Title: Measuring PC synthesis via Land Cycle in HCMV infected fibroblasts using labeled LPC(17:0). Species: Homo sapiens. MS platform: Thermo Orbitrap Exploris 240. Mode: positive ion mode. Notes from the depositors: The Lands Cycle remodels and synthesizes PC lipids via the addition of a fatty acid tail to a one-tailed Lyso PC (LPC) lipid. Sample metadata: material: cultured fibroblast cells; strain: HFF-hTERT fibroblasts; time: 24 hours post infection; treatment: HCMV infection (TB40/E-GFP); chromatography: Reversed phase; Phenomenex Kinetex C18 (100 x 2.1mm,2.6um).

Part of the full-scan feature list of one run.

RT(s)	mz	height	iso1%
322	466.329	2.1e5	20
322	283.263	1.5e5	-
322	439.320	1.3e5	23
322	408.369	1.3e5	-
322	533.280	1.1e5	28
322	466.410	1.0e5	34
322	508.376	1.0e5	-
322	492.462	9.2e4	30
322	622.516	9.2e4	48
322	303.232	7.5e4	-
322	420.345	6.8e4	-
323	690.471	1.8e5	-
323	488.312	8.5e4	30
323	700.557	6.3e4	-
323	297.279	5.8e4	-
323	383.313	8.6e4	-
324	722.497	4.7e5	49
324	637.468	2.7e5	71
324	510.392	1.0e5	34
324	378.309	6.0e4	-
325	691.474	7.6e4	-
325	740.486	6.3e4	54
325	372.347	1.8e5	-
326	467.352	3.7e5	36
326	615.455	3.0e5	61
326	419.236	2.7e5	33
326	495.383	2.7e5	36
326	369.347	2.7e5	25
326	453.336	1.2e5	-
326	702.471	8.3e4	-
326	399.366	7.5e4	-
326	594.445	7.5e4	47
326	560.371	7.2e4	-
326	606.468	6.0e4	79
327	593.442	2.6e5	77
327	325.212	6.2e4	-
327	439.339	2.0e5	26
327	373.351	6.6e4	-
328	311.295	9.5e4	-
328	298.310	8.8e4	27
328	452.410	6.5e4	-
328	417.357	5.7e4	-
329	361.331	3.2e5	25
329	398.363	2.7e5	-
329	571.429	2.6e5	58
329	378.358	6.3e4	-
329	415.342	6.1e4	-
329	328.321	1.9e5	26
329	296.295	1.7e5	19
329	635.489	5.9e4	113
330	549.416	2.2e5	72
330	455.334	9.6e4	-
330	693.614	8.9e4	-
330	465.441	5.9e4	-
331	437.410	1.0e5	30
332	527.403	1.9e5	54
332	734.497	6.7e4	-
332	487.447	1.8e5	35
332	706.502	1.0e5	43
332	337.271	9.3e4	-
332	664.511	8.4e4	73
332	454.389	6.5e4	-
333	317.305	3.5e5	21
333	476.431	2.1e5	28
333	505.390	1.5e5	39
333	530.421	1.1e5	45
333	536.371	7.7e4	-
334	417.336	1.1e5	33
334	392.337	1.1e5	-
334	374.327	8.6e4	-
334	279.093	6.0e4	-
334	344.352	5.9e4	-
334	397.292	3.2e5	26
334	589.564	2.1e5	-
334	552.402	1.7e5	39
334	483.347	1.1e5	-
334	656.405	7.1e4	-
334	674.505	6.3e4	-
335	692.486	2.9e5	44
335	385.415	2.4e5	28
335	724.512	2.0e5	-
335	342.337	1.5e5	-
335	539.551	1.5e5	43
335	693.531	1.0e5	98
335	708.481	9.1e4	-
335	503.108	6.5e4	-
335	354.336	6.4e4	-
335	423.214	2.4e5	-
335	442.389	1.2e5	-
335	664.456	9.8e4	-
335	315.232	9.5e4	-
335	380.352	6.3e4	-
335	327.174	6.3e4	-
335	760.584	5.9e4	-
336	419.262	1.1e5	-
336	948.719	1.0e5	-
336	483.377	9.0e4	74
336	674.483	8.0e4	-
336	437.324	7.2e4	-
336	467.262	6.7e4	-
336	732.517	6.6e4	-
336	630.478	5.8e4	-
337	355.252	3.3e5	-
337	368.425	3.3e5	30
337	295.195	1.8e5	-
337	313.205	1.6e5	-
337	386.399	1.4e5	-
337	213.185	1.3e5	-
337	499.156	1.2e5	-
337	732.553	1.2e5	46
337	709.593	1.2e5	-
337	904.693	1.1e5	-
337	573.417	8.8e4	-
337	425.174	7.1e4	-
337	576.417	6.2e4	-
337	442.296	5.9e4	-
337	343.321	5.2e5	23
337	578.418	2.7e5	-
337	551.434	2.3e5	26
337	363.182	2.0e5	24
337	431.169	1.9e5	-
337	360.347	1.5e5	-
337	641.404	1.4e5	49
337	301.211	1.3e5	-
337	502.353	1.3e5	-
337	611.492	1.2e5	-
337	461.363	9.3e4	-
337	764.544	7.3e4	-
337	385.235	7.0e4	-
337	445.349	6.2e4	-
337	460.306	5.8e4	-
338	386.344	1.2e5	-
338	835.240	7.1e4	-
338	469.219	6.6e4	-
338	385.092	6.3e4	-
338	400.342	6.1e4	-
338	531.461	6.0e4	-
339	385.312	2.6e5	27
339	425.304	2.0e5	-
339	742.637	1.6e5	-
339	418.353	1.4e5	-
339	449.341	1.4e5	-
339	311.180	1.3e5	-
339	502.447	1.2e5	54
339	765.603	1.0e5	73
339	653.503	9.3e4	-
339	664.585	9.1e4	-
339	356.255	8.8e4	-
339	447.347	8.7e4	-
339	399.326	8.2e4	-
339	384.316	7.7e4	-
339	446.420	7.5e4	-
339	742.502	6.8e4	76
339	446.346	6.6e4	-
339	439.319	6.6e4	-
339	226.253	5.8e4	-
339	460.436	5.5e5	28
339	285.279	3.9e5	24
339	429.276	3.4e5	27
339	486.432	3.2e5	29
339	267.268	3.0e5	21
339	406.298	2.7e5	-
339	451.300	2.4e5	28
339	363.253	2.0e5	33
339	718.502	2.0e5	57
339	397.272	1.7e5	-
339	826.731	1.6e5	55
339	423.308	1.6e5	45
339	443.268	1.4e5	-
339	450.304	1.4e5	-
339	693.455	1.3e5	-
339	449.285	1.1e5	-
339	860.666	9.6e4	-
339	579.421	9.4e4	-
339	485.436	8.8e4	-
339	418.389	7.8e4	-
339	425.363	7.5e4	-
340	739.606	4.8e5	40
340	767.635	2.6e5	47
340	750.528	2.3e5	60
340	688.500	1.8e5	45
340	367.336	1.8e5	-
340	444.385	1.3e5	-
340	428.280	1.2e5	-
340	685.416	9.1e4	-
340	416.354	8.7e4	-
340	469.311	7.3e4	-
340	311.294	7.2e4	-
340	249.258	6.9e4	-
340	562.410	6.7e4	-
340	714.624	5.9e4	-
340	771.574	2.5e5	41
340	441.373	1.2e5	-
340	419.352	1.1e5	-
340	421.309	1.0e5	-
342	677.583	1.2e5	61
342	816.641	1.2e5	69
342	725.516	1.0e5	-
342	441.334	9.2e4	-
342	719.630	7.8e4	-
